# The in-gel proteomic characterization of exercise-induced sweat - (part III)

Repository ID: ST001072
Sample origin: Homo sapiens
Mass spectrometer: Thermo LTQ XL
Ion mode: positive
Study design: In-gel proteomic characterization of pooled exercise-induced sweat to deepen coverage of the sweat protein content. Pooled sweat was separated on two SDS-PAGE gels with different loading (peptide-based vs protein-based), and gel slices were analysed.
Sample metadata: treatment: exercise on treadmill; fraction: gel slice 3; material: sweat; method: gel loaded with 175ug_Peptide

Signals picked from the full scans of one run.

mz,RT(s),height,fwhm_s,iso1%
695.271,1121,3.2e3,27,-
445.243,1122,1.3e4,108,26
570.827,1122,3.4e3,12,-
367.210,1123,3.0e3,26,-
537.301,1125,4.9e3,91,-
479.256,1129,2.9e3,62,-
873.310,1130,2.8e3,45,-
421.004,1134,3.9e3,50,-
442.909,1134,2.7e3,25,-
467.225,1137,9.2e3,64,-
454.902,1137,6.6e3,129,-
1521.900,1138,2.7e3,22,-
469.890,1143,2.1e3,15,-
519.302,1147,5.8e3,214,-
385.220,1147,4.0e3,180,-
482.856,1147,3.0e3,43,-
382.118,1147,2.5e3,52,-
852.331,1148,2.8e3,17,-
470.874,1150,3.6e3,56,-
597.183,1150,3.2e3,30,-
461.208,1154,4.2e3,62,-
368.194,1154,1.8e3,33,-
835.184,1157,3.3e3,32,-
552.360,1157,3.3e3,17,-
356.894,1157,2.7e3,29,-
516.315,1160,4.5e3,148,-
640.196,1160,4.1e3,118,-
655.283,1162,3.0e3,42,-
360.915,1164,6.0e3,53,-
657.260,1164,3.2e3,29,-
591.233,1166,9.3e3,159,-
524.252,1166,2.3e3,27,-
452.881,1166,1.8e3,32,-
580.254,1168,5.2e3,162,-
677.266,1168,3.8e3,46,-
493.245,1168,2.2e3,36,-
469.325,1173,2.2e3,28,-
511.172,1177,2.7e3,19,-
588.838,1181,2.4e3,37,-
748.791,1181,2.4e3,23,-
477.280,1182,9.7e3,174,20
469.890,1182,2.1e3,20,-
560.298,1183,9.6e3,195,-
430.854,1185,1.9e3,27,-
571.250,1187,3.7e3,67,-
350.877,1187,3.7e3,159,-
705.217,1187,3.4e3,109,-
367.210,1191,2.7e3,43,-
358.890,1193,3.3e3,18,-
524.252,1193,3.2e3,139,-
611.237,1198,2.6e3,21,-
356.071,1200,3.5e3,161,-
380.228,1200,3.0e3,77,-
653.282,1203,3.4e3,67,-
452.882,1203,2.2e3,37,-
673.288,1205,2.5e3,19,-
602.236,1205,2.3e3,52,-
843.361,1210,7.5e3,71,-
402.247,1210,5.4e3,173,-
539.289,1215,5.8e3,215,-
400.986,1215,5.8e3,48,-
819.211,1218,3.4e3,33,-
509.218,1230,7.1e3,132,-
690.256,1230,2.8e3,77,-
554.855,1235,2.4e3,46,-
561.271,1241,2.8e3,33,-
689.253,1243,1.2e4,237,-
677.266,1243,2.8e3,58,-
851.327,1243,2.8e3,21,-
607.197,1245,3.3e3,51,-
657.259,1245,3.0e3,37,-
367.144,1245,2.9e3,106,-
604.219,1248,8.6e3,100,-
381.212,1248,7.7e3,141,-
581.277,1248,5.2e3,80,-
513.315,1248,4.1e3,37,-
493.245,1248,3.2e3,48,-
367.210,1248,3.1e3,76,-
695.270,1248,3.1e3,13,-
479.256,1251,3.7e3,72,-
1005.453,1251,2.8e3,10,-
413.267,1251,2.7e3,46,-
470.874,1251,2.1e3,29,-
517.337,1253,9.3e3,163,-
361.026,1253,3.5e3,15,-
831.351,1253,2.6e3,25,-
642.194,1253,2.2e3,32,-
570.253,1255,4.9e3,31,-
561.270,1255,2.8e3,19,-
1521.796,1255,2.2e3,15,-
575.260,1256,7.1e3,64,-
520.286,1256,5.5e3,76,-
605.228,1256,5.0e3,21,-
873.410,1256,2.6e3,13,-
370.883,1256,2.5e3,72,-
627.209,1258,4.8e3,104,-
569.250,1261,1.8e4,231,-
499.263,1261,4.0e3,199,-
830.410,1263,6.4e3,42,-
568.243,1264,4.0e3,79,-
438.251,1266,7.0e3,134,-
655.283,1266,3.3e3,137,-
538.316,1268,1.5e4,230,-
590.224,1269,4.6e3,32,-
835.184,1269,3.1e3,100,-
515.313,1269,2.0e3,31,-
478.264,1272,5.2e3,102,-
657.260,1272,2.8e3,31,-
673.288,1274,2.7e3,47,-
536.251,1274,2.5e3,71,-
478.284,1274,2.3e3,77,-
819.212,1274,2.3e3,39,-
421.224,1274,2.1e3,38,-
653.282,1277,3.5e3,28,-
493.245,1277,3.1e3,28,-
677.266,1277,2.8e3,75,-
419.995,1277,1.9e3,24,-
635.277,1282,3.0e3,103,-
731.335,1287,3.9e3,106,-
352.872,1287,1.9e3,37,-
376.888,1287,1.8e3,51,-
802.372,1294,3.4e3,61,-
380.227,1294,2.8e3,134,-
571.250,1294,2.3e3,63,-
510.220,1302,2.6e3,60,-
589.260,1309,4.7e3,130,-
1454.576,1309,4.2e3,44,-
393.298,1309,3.9e3,144,-
370.883,1309,2.7e3,162,-
651.384,1315,3.0e3,28,-
660.298,1322,4.2e3,81,-
429.089,1322,3.5e3,81,-
374.854,1322,2.7e3,43,-
386.205,1322,2.5e3,49,-
653.344,1325,3.3e3,138,-
635.277,1325,2.4e3,15,-
658.238,1325,1.6e3,44,-
353.219,1330,4.8e3,33,-
746.406,1330,3.7e3,62,-
480.283,1330,2.4e3,21,-
430.230,1334,5.9e3,13,-
668.305,1334,5.8e3,107,-
804.398,1334,4.3e3,72,-
383.230,1334,4.1e3,59,-
381.215,1334,2.9e3,12,-
388.256,1336,2.5e3,62,-
353.158,1336,2.2e3,17,-
402.965,1336,2.2e3,28,-
652.340,1337,8.3e3,198,-
350.877,1337,3.5e3,20,-
719.246,1337,1.9e3,17,-
361.026,1337,1.8e3,23,-
654.316,1338,4.3e3,163,-
479.256,1338,2.1e3,27,-
531.304,1342,2.2e3,59,-
684.277,1345,3.6e3,139,-
454.902,1345,2.9e3,34,-
690.287,1347,2.5e3,86,-
683.364,1347,2.2e3,23,-
674.322,1353,6.3e3,171,-
357.068,1358,2.8e3,21,-
895.427,1363,3.8e3,122,-
696.304,1363,1.9e3,51,-
873.444,1368,2.0e4,134,-
359.168,1375,1.4e4,54,-
621.304,1375,1.1e4,44,-
489.278,1375,9.9e3,63,-
605.339,1375,8.4e3,35,-
845.449,1375,7.8e3,54,-
518.223,1375,5.5e3,141,-
1167.497,1375,4.8e3,44,-
1119.583,1375,4.5e3,133,-
516.315,1375,3.5e3,111,-
758.417,1384,2.0e4,58,30
932.482,1384,1.3e4,35,-
590.326,1384,1.2e4,54,-
376.195,1384,8.2e3,63,-
415.037,1384,4.2e3,176,-
1069.524,1384,3.2e3,37,-
1090.534,1393,5.6e3,91,-
447.186,1393,3.7e3,111,-
1599.622,1403,1.7e4,73,165
1869.765,1403,1.5e4,64,36
715.278,1403,1.3e4,64,-
1446.580,1403,7.5e3,46,-
459.036,1403,5.9e3,156,-
857.376,1403,5.3e3,149,-
744.462,1403,5.2e3,64,-
1237.482,1403,4.9e3,56,-
813.112,1403,4.9e3,146,-
651.384,1403,4.6e3,86,-
1527.102,1403,4.6e3,54,144
1198.475,1403,4.0e3,46,-
658.256,1403,3.9e3,55,-
1107.546,1403,3.2e3,55,-
1271.507,1412,2.0e4,64,133
1190.481,1412,1.3e4,55,131
631.362,1412,1.3e4,202,-
1852.767,1412,1.3e4,64,82
388.122,1412,1.2e4,55,-
